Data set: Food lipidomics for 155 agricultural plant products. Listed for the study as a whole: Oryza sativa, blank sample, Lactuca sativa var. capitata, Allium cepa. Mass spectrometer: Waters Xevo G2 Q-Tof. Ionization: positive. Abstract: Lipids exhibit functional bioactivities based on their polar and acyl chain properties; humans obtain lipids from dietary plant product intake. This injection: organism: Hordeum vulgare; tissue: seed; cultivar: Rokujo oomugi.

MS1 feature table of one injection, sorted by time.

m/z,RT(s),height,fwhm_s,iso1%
803.553,192,9.6e2,8,-
144.982,192,8.7e2,24,-
811.555,192,6.0e2,7,-
422.323,194,1.4e3,12,-
245.138,194,7.3e2,10,-
195.104,194,6.8e2,13,-
113.060,194,6.6e2,7,-
738.507,195,1.9e3,5,62
756.512,195,1.0e3,5,-
257.134,195,6.9e2,6,-
169.122,195,6.0e2,13,-
391.227,196,1.3e3,11,-
834.539,196,1.0e3,4,-
261.143,196,1.0e3,4,-
153.090,196,6.5e2,8,-
111.079,196,6.3e2,17,-
1003.739,196,6.0e2,4,-
167.107,197,1.2e3,22,-
998.782,197,9.0e2,12,-
269.247,197,8.1e2,21,-
288.180,197,6.8e2,20,-
137.098,197,6.2e2,11,-
685.486,198,1.8e3,5,60
753.540,198,1.1e3,8,-
996.772,198,9.3e2,6,-
185.117,198,7.5e2,31,-
384.345,198,7.0e2,26,-
211.099,198,6.5e2,23,-
197.118,199,9.1e2,41,-
213.153,199,7.2e2,18,-
187.101,199,6.8e2,17,-
183.103,200,1.4e3,27,-
758.556,200,1.1e3,5,-
199.172,200,1.0e3,9,-
223.131,200,8.1e2,12,-
271.153,200,7.0e2,23,-
573.495,200,6.7e2,7,-
915.601,201,1.3e3,6,-
139.047,201,6.9e2,19,-
127.077,201,6.9e2,19,-
